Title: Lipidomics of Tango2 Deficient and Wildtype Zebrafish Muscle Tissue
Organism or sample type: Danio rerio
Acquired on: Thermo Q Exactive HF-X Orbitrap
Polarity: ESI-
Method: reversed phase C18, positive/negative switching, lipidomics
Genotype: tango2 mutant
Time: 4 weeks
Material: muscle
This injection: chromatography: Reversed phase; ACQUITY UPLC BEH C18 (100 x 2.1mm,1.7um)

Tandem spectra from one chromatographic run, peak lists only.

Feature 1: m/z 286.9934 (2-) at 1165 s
73.0394 [0.05] 106.4517 [0.02] 108.6903 [0.02] 113.1385 [0.02] 143.3718 [0.02] 148.1516 [0.02] 189.3715 [0.02] 216.9883 [0.03] 217.5528 [0.16] 218.9858 [0.04] 224.4551 [0.02] 236.9946 [0.07] 266.9847 [0.16] 286.9926 [1.00] 305.0070 [0.03]

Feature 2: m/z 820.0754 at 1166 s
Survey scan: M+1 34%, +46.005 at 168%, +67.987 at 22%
60.9408 [0.36] 232.7902 [0.15] 701.5831 [0.26] 820.0771 [1.00]

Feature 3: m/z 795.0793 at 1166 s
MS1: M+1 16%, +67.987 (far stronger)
103.0974 [0.12] 152.9996 [0.11] 217.2610 [1.00] 243.1089 [0.12] 296.7093 [0.11] 563.6351 [0.12] 795.0818 [0.44]

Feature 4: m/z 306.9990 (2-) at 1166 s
60.5882 [0.04] 73.8416 [0.02] 78.7645 [0.02] 96.9590 [0.03] 100.4949 [0.03] 130.7099 [0.02] 140.9952 [0.04] 192.3323 [0.03] 214.9285 [0.05] 218.9818 [0.12] 236.9965 [0.03] 240.9908 [0.02] 266.9867 [0.08] 286.9928 [0.27] 306.9996 [1.00]

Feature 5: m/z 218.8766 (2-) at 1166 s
61.9871 [0.34] 127.8694 [0.24] 128.8701 [0.22] 129.8662 [0.59] 158.8929 [0.22] 160.8410 [0.40] 161.8561 [0.20] 170.9869 [0.19] 172.8828 [0.20] 174.9899 [0.82] 175.0369 [0.34] 184.8762 [0.32] 190.9902 [0.19] 198.9816 [0.37] 199.0006 [0.31] 201.8346 [1.00] 201.8804 [0.23] 202.8868 [0.32]

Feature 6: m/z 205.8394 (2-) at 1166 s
123.8770 [0.02] 125.8725 [1.00] 157.8625 [0.26] 160.8416 [0.29] 161.8494 [0.28] 162.9826 [0.05] 205.8404 [0.03] 219.3277 [0.02]

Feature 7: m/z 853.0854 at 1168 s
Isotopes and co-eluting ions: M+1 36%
106.9499 [0.12] 160.8799 [0.11] 213.0147 [0.31] 218.0911 [0.70] 232.9574 [0.12] 543.8002 [0.12] 553.9449 [0.12] 820.9335 [0.12] 853.0862 [1.00]

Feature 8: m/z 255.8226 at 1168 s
219.8455 [1.00]

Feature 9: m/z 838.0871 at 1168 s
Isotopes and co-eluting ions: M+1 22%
343.7440 [0.23] 451.4685 [0.23] 525.9913 [0.24] 838.0827 [1.00]

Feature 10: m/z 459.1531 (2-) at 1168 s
60.7777 [0.06] 60.7805 [0.05] 99.9179 [0.05] 102.1921 [0.04] 128.3163 [0.04] 141.2971 [0.04] 173.0521 [0.05] 177.0339 [0.04] 194.6653 [0.04] 215.7200 [0.41] 223.6808 [0.04] 245.0907 [1.00] 344.3421 [0.05] 459.1514 [0.31]

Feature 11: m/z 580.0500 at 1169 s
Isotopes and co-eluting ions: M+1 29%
60.9441 [0.01] 169.8212 [0.01] 215.0096 [0.10] 215.0348 [0.01] 367.0355 [0.09] 471.0287 [0.01] 491.0454 [0.02] 559.0388 [0.02] 560.0432 [0.01] 580.0501 [1.00]

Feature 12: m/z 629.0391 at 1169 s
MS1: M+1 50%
61.9179 [0.01] 61.9897 [0.01] 92.9601 [0.01] 154.8953 [0.02] 208.2003 [0.01] 219.0784 [0.07] 586.6323 [0.02] 629.0394 [1.00]

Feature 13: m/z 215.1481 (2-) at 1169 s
78.9179 [0.02] 122.8937 [0.03] 125.8725 [1.00] 126.8804 [0.07] 157.8626 [0.30] 166.9925 [0.02] 170.8707 [0.05] 182.8595 [0.08] 194.9873 [0.05]

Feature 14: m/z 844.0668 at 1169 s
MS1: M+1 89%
215.2254 [1.00] 629.6394 [0.08] 714.3737 [0.08] 844.0699 [0.10]

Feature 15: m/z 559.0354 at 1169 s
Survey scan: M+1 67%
64.0782 [0.02] 173.2122 [0.02] 215.1998 [0.17] 215.2267 [0.08] 301.7107 [0.04] 303.9106 [0.02] 559.0354 [1.00]

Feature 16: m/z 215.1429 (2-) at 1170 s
60.5848 [0.02] 78.9179 [0.02] 122.8935 [0.04] 125.8725 [1.00] 126.8802 [0.10] 157.8626 [0.30] 159.0417 [0.02] 166.9922 [0.04] 170.8708 [0.04] 182.8596 [0.10] 194.9872 [0.05] 219.0786 [0.05]

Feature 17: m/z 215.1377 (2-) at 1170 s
60.6444 [0.02] 122.8936 [0.06] 125.8725 [1.00] 126.8802 [0.08] 157.8626 [0.31] 166.9924 [0.03] 170.8706 [0.04] 182.8592 [0.11] 194.9879 [0.06] 217.4677 [0.07]

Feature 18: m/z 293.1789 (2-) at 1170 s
55.5271 [0.02] 57.5864 [0.02] 60.5871 [0.04] 64.4204 [0.02] 96.9592 [0.48] 99.1701 [0.02] 164.8354 [0.03] 169.6941 [0.03] 219.0587 [0.10] 252.9888 [0.04] 272.9964 [0.04] 293.1799 [1.00]

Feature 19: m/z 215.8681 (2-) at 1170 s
125.8725 [1.00] 126.8804 [0.08] 157.8626 [0.30] 170.8701 [0.03]

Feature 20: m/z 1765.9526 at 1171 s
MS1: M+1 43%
128.7962 [0.30] 301.6500 [0.67] 374.7431 [0.35] 419.9590 [0.38] 712.3096 [1.00]

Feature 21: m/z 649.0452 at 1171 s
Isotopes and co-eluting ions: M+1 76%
347.0117 [0.02] 387.0233 [0.02] 435.0224 [0.23] 580.0497 [0.02] 629.0413 [0.03] 649.0465 [1.00]

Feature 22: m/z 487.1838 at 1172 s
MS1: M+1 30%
60.9376 [0.10] 73.0398 [0.84] 173.0577 [0.09] 244.8740 [0.09] 259.1065 [1.00] 406.9973 [0.11] 487.1845 [0.67]

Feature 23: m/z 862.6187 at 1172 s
213.0145 [0.47] 218.9844 [1.00]

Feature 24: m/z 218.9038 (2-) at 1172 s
60.7551 [0.13] 61.9872 [0.34] 127.8691 [0.20] 128.8699 [0.14] 129.8666 [0.52] 157.8854 [0.14] 158.8930 [0.19] 160.8416 [0.34] 161.8561 [0.16] 170.9872 [0.32] 172.8838 [0.21] 174.9895 [0.71] 175.0371 [0.26] 178.9919 [0.24] 184.8764 [0.25] 198.9819 [0.27] 199.0001 [0.22] 201.8351 [0.73] 201.8793 [0.29] 202.8873 [0.21] 215.9352 [1.00]

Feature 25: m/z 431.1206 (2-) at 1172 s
54.8525 [0.08] 60.7539 [0.15] 60.7569 [0.08] 77.0555 [0.07] 152.9948 [0.17] 173.0581 [0.45] 199.0375 [0.68] 215.9319 [0.82] 231.0755 [1.00] 390.9975 [0.16] 411.0020 [0.28] 431.1182 [0.13]

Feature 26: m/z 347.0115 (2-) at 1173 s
54.5052 [0.02] 60.9374 [0.03] 60.9404 [0.06] 181.0415 [0.02] 183.9882 [0.03] 217.3376 [0.02] 253.4138 [0.03] 286.9920 [0.04] 306.9982 [0.09] 327.0067 [0.22] 347.0116 [1.00]

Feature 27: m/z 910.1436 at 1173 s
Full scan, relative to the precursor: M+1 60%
81.9521 [0.37] 146.1585 [0.38] 214.0098 [0.41] 219.0206 [0.89] 219.0466 [1.00] 234.1518 [0.34] 393.8858 [0.36] 478.1252 [0.44] 706.8320 [0.39] 842.2212 [0.37]

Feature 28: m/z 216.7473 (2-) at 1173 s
60.5787 [0.17] 61.9872 [0.43] 68.9944 [0.12] 80.9158 [0.25] 86.4546 [0.10] 96.9589 [0.15] 125.8723 [0.89] 126.8725 [0.22] 127.8699 [0.23] 133.0450 [0.11] 140.8994 [0.16] 145.0261 [0.57] 147.0770 [0.10] 156.8946 [0.26] 157.8626 [0.26] 158.8621 [0.12] 170.8865 [0.25] 172.9927 [1.00] 184.8578 [0.14] 194.3252 [0.12] 197.0044 [0.14] 219.3163 [0.34]

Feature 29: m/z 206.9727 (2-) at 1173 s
75.0021 [0.06] 118.9922 [0.50] 125.8724 [0.21] 126.8729 [0.03] 127.8695 [0.37] 157.8625 [0.05] 159.8596 [0.11] 162.8385 [0.14] 162.9824 [1.00] 163.8465 [0.18] 164.8953 [0.04] 166.9925 [0.02] 174.8607 [0.07] 206.9717 [0.29] 219.2737 [0.02]

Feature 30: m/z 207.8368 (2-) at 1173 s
119.9956 [0.02] 125.8725 [0.51] 127.8695 [1.00] 157.8627 [0.13] 159.8595 [0.27] 162.8386 [0.43] 162.9822 [0.03] 163.8465 [0.39] 163.9854 [0.04] 176.8586 [0.03] 207.8381 [0.05] 219.2668 [0.04]

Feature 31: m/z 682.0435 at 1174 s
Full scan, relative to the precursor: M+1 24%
143.0108 [0.18] 159.9610 [0.04] 162.9426 [0.04] 213.0148 [0.42] 215.8954 [0.15] 215.9217 [0.25] 229.0092 [0.08] 239.0132 [0.07] 452.2318 [0.04] 453.0336 [1.00] 650.0537 [0.07] 682.0436 [0.43]

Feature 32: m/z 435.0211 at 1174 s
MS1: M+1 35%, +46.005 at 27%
70.0210 [0.01] 112.1031 [0.01] 152.9949 [0.01] 174.9563 [0.01] 195.8945 [0.01] 278.8069 [0.01] 295.0677 [0.01] 304.0354 [0.01] 327.0051 [0.02] 347.0121 [0.03] 415.0165 [0.02] 435.0233 [1.00]

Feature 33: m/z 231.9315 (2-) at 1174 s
84.9379 [0.24] 99.9248 [1.00] 100.9329 [0.48] 115.9199 [0.58] 116.9277 [0.54] 127.8694 [0.99] 128.8774 [0.15] 129.9358 [0.29] 142.9437 [0.24] 143.9512 [0.46] 144.9232 [0.28] 147.9459 [0.13] 157.9304 [0.12] 159.8595 [0.37] 175.9413 [0.98] 181.8970 [0.71] 186.8730 [0.16] 186.9342 [0.35] 187.9418 [0.68] 204.8846 [0.36] 218.8383 [0.25] 218.8639 [0.15]

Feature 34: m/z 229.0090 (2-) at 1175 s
60.5940 [0.02] 80.9159 [0.25] 92.9948 [0.02] 99.9247 [0.03] 100.9247 [0.03] 125.8724 [0.06] 151.5244 [0.01] 161.0023 [0.01] 167.1428 [0.02] 180.9892 [0.01] 181.8972 [0.09] 182.9542 [0.03] 184.9236 [0.01] 186.8738 [0.01] 188.9966 [0.01] 202.8866 [0.03] 204.8846 [0.02] 209.0030 [0.02] 218.6911 [0.02] 218.7170 [0.03] 229.0098 [1.00] 246.9320 [0.02]

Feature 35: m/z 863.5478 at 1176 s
60.9349 [0.99] 60.9381 [0.87] 61.0448 [0.51] 119.8954 [0.52] 179.0828 [0.56] 181.8980 [0.59] 213.0150 [0.74] 258.2509 [0.71] 447.9364 [0.59] 702.4098 [1.00]

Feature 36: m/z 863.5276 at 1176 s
60.9381 [0.87] 60.9413 [0.84] 68.0386 [0.58] 213.0145 [0.95] 649.4886 [0.54] 702.8787 [1.00]

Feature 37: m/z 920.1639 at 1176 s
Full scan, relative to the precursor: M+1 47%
301.7108 [0.61] 320.9074 [0.26] 426.6629 [0.28] 655.8064 [0.26] 711.0135 [1.00] 711.1614 [0.49] 720.5040 [0.26] 893.3056 [0.26]

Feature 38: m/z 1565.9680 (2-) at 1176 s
138.3989 [0.33] 157.7614 [0.39] 174.3105 [0.38] 388.9720 [0.37] 711.2374 [1.00] 970.7392 [0.42] 1212.8306 [0.50]

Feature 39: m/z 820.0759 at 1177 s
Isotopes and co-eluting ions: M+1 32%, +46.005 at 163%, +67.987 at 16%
60.9375 [0.19] 79.0619 [0.06] 122.0121 [0.06] 610.5068 [0.08] 701.2686 [0.07] 702.1360 [0.11] 820.0753 [1.00]

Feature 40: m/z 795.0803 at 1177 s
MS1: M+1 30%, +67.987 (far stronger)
60.9357 [0.91] 60.9392 [0.50] 105.9881 [0.35] 187.9058 [0.35] 257.2064 [0.32] 301.7071 [0.54] 303.8889 [0.29] 457.0485 [0.35] 487.1072 [0.33] 543.0076 [0.38] 579.7786 [0.32] 702.3617 [0.41] 702.4857 [0.45] 761.4417 [0.40] 795.0747 [1.00]

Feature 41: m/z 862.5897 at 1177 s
79.8850 [0.72] 82.0672 [0.79] 213.0143 [1.00] 272.1239 [0.81] 424.7320 [0.72] 585.0823 [0.90]

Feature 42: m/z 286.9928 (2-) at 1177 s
58.8087 [0.03] 60.6707 [0.05] 71.7851 [0.03] 74.6884 [0.03] 91.6123 [0.03] 102.6822 [0.03] 124.6984 [0.02] 136.4123 [0.03] 216.9865 [0.22] 236.9955 [0.05] 247.0002 [0.03] 260.2537 [0.03] 266.9875 [0.11] 286.9926 [1.00] 305.0059 [0.03]

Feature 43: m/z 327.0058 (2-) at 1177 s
55.8581 [0.02] 56.3064 [0.02] 60.4416 [0.02] 60.6707 [0.03] 118.8663 [0.02] 186.5226 [0.02] 206.3814 [0.02] 216.9645 [0.04] 216.9907 [0.12] 240.9904 [0.02] 246.1785 [0.02] 286.9920 [0.09] 301.6627 [0.04] 307.0006 [0.28] 327.0053 [1.00]

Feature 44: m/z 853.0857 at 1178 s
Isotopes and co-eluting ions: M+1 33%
120.0637 [0.10] 146.9051 [0.09] 209.1968 [0.09] 213.0148 [0.20] 218.1319 [0.59] 853.0897 [1.00]

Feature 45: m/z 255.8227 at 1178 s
201.8345 [0.02] 219.8455 [1.00]

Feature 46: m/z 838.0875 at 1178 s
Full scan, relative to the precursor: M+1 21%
73.0863 [0.26] 140.9847 [0.27] 161.1609 [0.23] 218.9816 [1.00] 555.6608 [0.29] 838.0847 [0.52]

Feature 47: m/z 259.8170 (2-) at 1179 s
218.0310 [0.04] 221.8424 [1.00] 223.8393 [0.62] 259.8173 [0.03]

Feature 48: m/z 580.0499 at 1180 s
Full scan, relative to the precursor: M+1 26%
60.9425 [0.02] 215.0149 [0.12] 319.0331 [0.01] 367.0356 [0.11] 471.0260 [0.01] 491.0455 [0.02] 510.2974 [0.01] 540.0364 [0.01] 559.0342 [0.01] 560.0442 [0.02] 580.0501 [1.00]

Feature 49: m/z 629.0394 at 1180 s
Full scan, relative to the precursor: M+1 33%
104.1360 [0.01] 219.0742 [0.05] 313.1185 [0.02] 609.0284 [0.03] 629.0396 [1.00]

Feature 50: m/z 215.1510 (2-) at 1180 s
60.9389 [0.02] 122.8935 [0.03] 125.8725 [1.00] 126.8802 [0.10] 128.9956 [0.02] 157.8625 [0.28] 166.9921 [0.03] 170.8707 [0.05] 182.8584 [0.09] 194.9874 [0.05]

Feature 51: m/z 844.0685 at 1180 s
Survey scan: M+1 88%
60.9342 [1.00] 60.9454 [0.71] 69.9544 [0.52] 89.9271 [0.51] 219.0820 [0.51] 301.7162 [0.95] 308.3105 [0.59] 494.4471 [0.62] 582.5659 [0.63] 701.3851 [0.54] 701.5759 [0.78] 799.4874 [0.63] 808.0395 [0.69] 844.0720 [0.59]

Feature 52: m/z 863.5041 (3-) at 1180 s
435.0187 [0.84] 701.6327 [1.00] 2373.3425 [0.52]

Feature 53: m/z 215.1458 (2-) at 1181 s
78.9178 [0.03] 122.8930 [0.02] 125.8725 [1.00] 126.8805 [0.09] 153.1284 [0.02] 157.8624 [0.33] 159.0427 [0.02] 166.9927 [0.03] 170.8705 [0.04] 182.8593 [0.13] 194.9877 [0.07] 195.0056 [0.02] 219.0797 [0.06]

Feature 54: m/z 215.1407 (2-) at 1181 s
122.8933 [0.03] 125.8725 [1.00] 126.8803 [0.07] 157.8626 [0.26] 159.0424 [0.02] 166.9919 [0.03] 170.8711 [0.03] 182.8594 [0.10] 194.9872 [0.06]

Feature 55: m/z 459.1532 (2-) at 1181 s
60.9371 [0.06] 60.9401 [0.07] 64.6664 [0.03] 104.9738 [0.04] 128.9690 [0.04] 144.0267 [0.03] 161.1890 [0.04] 185.0582 [0.04] 245.0908 [1.00] 301.6542 [0.07] 438.9917 [0.05] 459.1523 [0.34]

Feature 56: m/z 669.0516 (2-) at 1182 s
50.4010 [0.33] 52.3791 [0.41] 54.2332 [0.34] 60.9358 [0.93] 100.0849 [0.39] 101.7621 [0.34] 128.8220 [0.40] 171.5307 [0.34] 177.4976 [0.35] 244.0724 [0.31] 289.2840 [0.34] 343.3337 [0.33] 669.0496 [1.00]

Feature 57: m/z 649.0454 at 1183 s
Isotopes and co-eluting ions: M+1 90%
60.9344 [0.01] 60.9376 [0.03] 213.0146 [0.03] 213.1612 [0.01] 337.3867 [0.01] 367.0181 [0.02] 387.0238 [0.02] 435.0225 [0.19] 580.0457 [0.02] 615.4333 [0.01] 629.0450 [0.03] 649.0463 [1.00]

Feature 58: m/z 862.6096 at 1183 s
60.8048 [0.33] 74.1814 [0.13] 82.2879 [0.13] 213.0148 [0.20] 215.5500 [1.00] 215.5764 [0.61] 301.6573 [0.29]

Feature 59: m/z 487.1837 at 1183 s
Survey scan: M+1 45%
73.0397 [0.78] 173.0576 [0.09] 241.8696 [0.08] 249.1242 [0.07] 259.1065 [1.00] 301.1168 [0.09] 384.7007 [0.08] 487.1833 [0.76]

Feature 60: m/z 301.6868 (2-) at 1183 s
54.5904 [0.09] 55.6691 [0.09] 60.7534 [0.12] 60.7566 [0.19] 66.1819 [0.12] 71.0116 [0.10] 88.2639 [0.09] 111.2297 [0.10] 115.6164 [0.11] 125.9486 [0.10] 215.9217 [0.17] 215.9469 [1.00] 221.8421 [0.21] 223.8404 [0.14] 229.0404 [0.09] 245.4535 [0.10] 248.8681 [0.11] 262.8831 [0.25] 263.8902 [0.67] 265.8880 [0.39] 280.9854 [0.18] 281.9895 [0.13]

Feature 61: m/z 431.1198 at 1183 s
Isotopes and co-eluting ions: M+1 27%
152.9956 [0.32] 173.0576 [0.48] 187.0980 [0.09] 198.9098 [0.08] 199.0379 [0.74] 215.9315 [0.84] 216.2266 [0.09] 231.0106 [0.10] 231.0750 [1.00] 305.2234 [0.09] 312.7361 [0.08] 390.9955 [0.21] 411.0077 [0.26] 431.1234 [0.24]

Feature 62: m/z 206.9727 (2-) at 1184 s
75.0020 [0.04] 118.9922 [0.52] 125.8725 [0.19] 126.8730 [0.03] 127.8695 [0.35] 157.8619 [0.07] 159.8596 [0.10] 162.8385 [0.14] 162.9824 [1.00] 163.8465 [0.15] 164.8951 [0.03] 174.8606 [0.06] 206.9718 [0.25] 217.2548 [0.04]

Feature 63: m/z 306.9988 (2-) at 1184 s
78.1133 [0.02] 83.4673 [0.02] 96.9592 [0.03] 130.2575 [0.03] 140.7367 [0.03] 161.8414 [0.03] 167.3061 [0.02] 214.9260 [0.06] 219.3271 [0.05] 219.3535 [0.07] 240.9908 [0.03] 246.9809 [0.03] 266.9862 [0.06] 286.9927 [0.28] 306.9993 [1.00]
